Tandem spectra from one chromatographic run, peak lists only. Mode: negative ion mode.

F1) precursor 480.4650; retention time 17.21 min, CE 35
Tall (>20%)	357.270,459.857,470.812
Medium (5-20%)	305.118,329.967,389.986,410.913,435.902,461.992

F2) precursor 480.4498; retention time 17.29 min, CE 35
Tall (>20%)	412.315,427.820,433.830,436.656,461.832,462.762
Medium (5-20%)	395.992,420.964,434.995

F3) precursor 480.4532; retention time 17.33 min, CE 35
Tall (>20%)	292.808,335.129,391.949,401.123,412.435,417.963,424.726,433.908,435.800,436.682,440.529,462.980,468.150
Medium (5-20%)	405.942,409.055,458.239

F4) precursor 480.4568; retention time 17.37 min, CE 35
Tall (>20%)	347.363,393.117,433.752,434.712,436.506,448.880,457.195,461.703
Medium (5-20%)	158.061,335.164,389.915

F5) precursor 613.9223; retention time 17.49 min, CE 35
Tall (>20%)	561.390,567.674,590.869,595.905,604.356,605.412
Medium (5-20%)	577.691

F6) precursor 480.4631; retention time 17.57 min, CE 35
Tall (>20%)	350.902,372.987,405.057,433.864,435.946,437.021,448.391,457.243,462.157,462.856,471.353

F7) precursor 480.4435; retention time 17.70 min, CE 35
Tall (>20%)	427.750,433.952,448.260,461.698,471.376
Medium (5-20%)	373.780,407.072,418.487,435.940,436.785,450.304

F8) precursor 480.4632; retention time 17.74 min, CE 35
Tall (>20%)	433.848,435.023,435.934,437.161,461.219,461.969,470.931
Medium (5-20%)	330.079,357.205,466.741,471.939

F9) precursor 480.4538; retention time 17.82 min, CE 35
Tall (>20%)	287.179,334.683,363.064,434.414,436.067,459.702,461.818,462.882,464.775
Medium (5-20%)	333.829,406.844

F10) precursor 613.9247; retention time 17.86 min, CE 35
Tall (>20%)	503.783,567.860,570.720,586.156,598.409,605.270
Medium (5-20%)	272.197,305.886,595.269

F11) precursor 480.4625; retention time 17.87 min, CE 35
Tall (>20%)	328.763,331.180,335.075,392.924,424.490,434.074,437.536,448.382,461.794,471.990
Medium (5-20%)	417.210

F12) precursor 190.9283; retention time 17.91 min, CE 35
Tall (>20%)	146.955
Short (<5%)	162.838

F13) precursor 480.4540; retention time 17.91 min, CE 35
Tall (>20%)	363.650,433.928,434.775,461.858,471.453
Medium (5-20%)	209.996,248.010,334.063

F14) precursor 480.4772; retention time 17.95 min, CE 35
Tall (>20%)	206.027,224.852,433.776,435.967,452.746,457.167,460.873,461.739,471.311,471.953
Medium (5-20%)	395.882,412.954,451.769,462.533

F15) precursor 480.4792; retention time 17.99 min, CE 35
Tall (>20%)	389.900,420.997,434.004,443.850,449.400,469.784,470.855
Medium (5-20%)	393.005,395.783,460.911,462.187

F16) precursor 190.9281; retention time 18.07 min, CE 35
Tall (>20%)	146.889
Short (<5%)	162.841

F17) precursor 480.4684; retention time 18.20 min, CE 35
Tall (>20%)	392.868,433.725,435.360,457.916,470.732,471.736
Medium (5-20%)	449.900

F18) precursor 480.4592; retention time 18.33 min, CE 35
Tall (>20%)	395.238,418.137,434.930,436.913,450.309,462.459,472.193
Medium (5-20%)	390.701,393.253,408.857,433.837,444.877

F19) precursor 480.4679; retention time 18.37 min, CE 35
Tall (>20%)	433.887,434.949,457.791,461.966,462.963,471.941
Medium (5-20%)	390.960,420.355,424.019,452.022,452.937

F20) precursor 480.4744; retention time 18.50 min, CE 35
Tall (>20%)	218.768,312.156,435.353,462.465,471.494
Medium (5-20%)	412.775

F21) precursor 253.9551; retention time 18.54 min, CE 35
Tall (>20%)	208.086,235.927
Medium (5-20%)	207.014,209.269
Short (<5%)	180.854,222.075,224.215

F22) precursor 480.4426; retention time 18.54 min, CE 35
Tall (>20%)	392.926,412.183,421.320,452.513,461.270,461.976
Medium (5-20%)	396.256,435.796

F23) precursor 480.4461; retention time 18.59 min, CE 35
Tall (>20%)	417.012,417.964,431.960,434.887,450.499,461.783,471.740
Medium (5-20%)	374.087,411.903,444.025,447.996,448.888

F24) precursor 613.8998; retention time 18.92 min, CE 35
Tall (>20%)	580.355,595.356,605.218
Medium (5-20%)	551.673,575.040,596.763

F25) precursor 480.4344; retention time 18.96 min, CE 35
Tall (>20%)	384.286,388.889,395.886,433.903,435.080,435.952,438.338,444.006,462.396,471.439

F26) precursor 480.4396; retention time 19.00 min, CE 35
Tall (>20%)	434.836,444.926,452.197,461.772
Medium (5-20%)	425.029,433.737,436.448

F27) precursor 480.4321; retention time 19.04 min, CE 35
Tall (>20%)	413.052,461.794,462.854
Medium (5-20%)	168.976,329.901,406.895

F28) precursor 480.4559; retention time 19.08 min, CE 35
Tall (>20%)	376.818,412.922,434.002,434.975,435.700,436.968,457.841,461.806,470.827

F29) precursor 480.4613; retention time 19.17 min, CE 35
Tall (>20%)	321.169,376.800,406.310,418.656,433.906,444.450,456.694,461.870,463.068,465.202,471.327,472.314
Medium (5-20%)	392.924,409.064,417.132,433.304,452.806,465.840

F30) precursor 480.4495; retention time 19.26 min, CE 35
Tall (>20%)	380.013,406.047,461.935
Medium (5-20%)	457.864,472.016

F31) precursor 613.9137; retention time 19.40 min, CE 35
Tall (>20%)	464.718,567.460,581.177,590.149,590.838
Medium (5-20%)	539.228,605.721

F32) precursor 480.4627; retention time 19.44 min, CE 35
Tall (>20%)	186.831,434.020,444.411,457.212,458.408,461.690,462.930,471.057
Medium (5-20%)	411.700,417.973,446.104

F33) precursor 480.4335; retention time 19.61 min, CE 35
Tall (>20%)	433.931,436.142,462.100,471.112
Medium (5-20%)	336.199,409.149

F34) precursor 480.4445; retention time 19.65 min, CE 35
Tall (>20%)	391.815,433.906,451.713,457.399,471.177
Medium (5-20%)	390.797,462.839,472.039

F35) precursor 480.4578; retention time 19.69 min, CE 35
Tall (>20%)	461.961,471.029
Medium (5-20%)	177.092,329.778,389.133,390.653,436.104,449.247,452.767,463.146

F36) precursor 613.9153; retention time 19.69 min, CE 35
Tall (>20%)	573.449,590.474,593.413,596.204,605.113

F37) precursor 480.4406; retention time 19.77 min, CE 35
Tall (>20%)	289.988,395.363,427.938,435.047,436.100,461.701,463.091
Medium (5-20%)	363.106,379.275,391.324,406.890,408.022,413.936,423.373,433.734,436.983,444.919

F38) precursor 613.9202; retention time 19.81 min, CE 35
Tall (>20%)	569.165,591.151,604.168
Medium (5-20%)	415.842,548.449,604.884

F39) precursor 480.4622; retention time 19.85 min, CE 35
Tall (>20%)	231.095,377.998,423.242,433.958,434.739,436.975,444.134,450.004,456.984,461.801,463.033

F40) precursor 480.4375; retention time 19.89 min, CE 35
Tall (>20%)	281.282,389.899,405.957,445.211,457.392,461.881,462.754
Medium (5-20%)	390.886,406.899

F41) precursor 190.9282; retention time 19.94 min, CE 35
Tall (>20%)	146.925
Short (<5%)	72.860,162.979,172.685

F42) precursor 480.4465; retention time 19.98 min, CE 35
Tall (>20%)	406.049,434.447,436.002,461.453,462.302,465.136,471.480
Medium (5-20%)	281.195,457.946,464.002

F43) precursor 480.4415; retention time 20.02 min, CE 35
Tall (>20%)	330.306,392.936,395.857,412.777,419.762,444.837,457.919,461.736,470.818
Medium (5-20%)	436.769,462.557

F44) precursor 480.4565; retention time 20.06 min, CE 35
Tall (>20%)	411.683,418.792,427.742,436.062,451.879,457.005,461.879,462.652,470.861,471.862

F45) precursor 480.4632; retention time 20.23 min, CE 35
Tall (>20%)	334.874,391.965,413.295,437.425,457.120,458.452,462.930
Medium (5-20%)	393.051,435.099,461.798

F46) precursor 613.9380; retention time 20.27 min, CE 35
Tall (>20%)	590.796
Medium (5-20%)	585.599,593.964

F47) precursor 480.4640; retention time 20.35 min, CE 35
Tall (>20%)	281.217,335.057,360.869,409.042,417.917,424.808,433.900,436.080,461.792,463.099,470.772

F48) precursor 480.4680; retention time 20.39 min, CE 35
Tall (>20%)	161.937,223.874,281.224,341.662,352.847,388.880,389.951,390.682,406.062,412.059,435.489,436.286,456.944,461.808

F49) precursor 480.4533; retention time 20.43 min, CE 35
Tall (>20%)	434.082,435.969,436.868,457.734,462.100,463.801,471.480
Medium (5-20%)	390.004

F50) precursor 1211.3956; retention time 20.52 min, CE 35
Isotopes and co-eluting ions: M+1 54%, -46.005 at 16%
Tall (>20%)	1157.115

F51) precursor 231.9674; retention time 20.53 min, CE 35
Tall (>20%)	188.030
Short (<5%)	143.878,157.981,159.020,171.885

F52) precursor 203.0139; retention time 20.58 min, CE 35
Tall (>20%)	130.920,157.008,159.042,185.089,187.913
Medium (5-20%)	159.910

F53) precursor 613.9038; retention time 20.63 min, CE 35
Tall (>20%)	428.199,567.732,586.138,590.414
Medium (5-20%)	420.786,558.743,580.581,595.955

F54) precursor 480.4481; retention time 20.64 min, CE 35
Tall (>20%)	375.134,412.893,434.017,436.116,462.030,471.866
Medium (5-20%)	434.808,436.848,450.677,455.221,457.194

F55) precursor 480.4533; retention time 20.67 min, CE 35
Tall (>20%)	280.932,357.034,372.358,413.188,433.862,435.221,436.790,445.124,449.382,452.065,457.491,463.117,472.217
Medium (5-20%)	317.894,462.032,471.337

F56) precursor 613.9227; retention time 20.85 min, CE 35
Tall (>20%)	279.709,465.793,567.856

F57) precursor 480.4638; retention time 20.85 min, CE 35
Tall (>20%)	360.133,411.929,422.327,436.392,449.471,461.809,462.972,466.903,471.438

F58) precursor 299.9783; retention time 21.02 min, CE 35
Tall (>20%)	237.073,253.018,254.074,255.746,282.037,283.133
Medium (5-20%)	206.876,208.108,211.962,284.227,285.041,291.292

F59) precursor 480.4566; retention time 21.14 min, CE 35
Tall (>20%)	232.085,347.143,390.902,433.901,435.809,445.018,462.937,464.882

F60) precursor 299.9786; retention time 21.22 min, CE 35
Tall (>20%)	253.855,281.213,282.112
Medium (5-20%)	152.879,207.186,208.151,232.020,245.022,256.030,284.705
Short (<5%)	214.881,227.903,283.026,283.725

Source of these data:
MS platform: LTQ-FT (Thermo Fisher Scientific)
This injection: a blank or control run
Title: LC-MS analysis of parsley
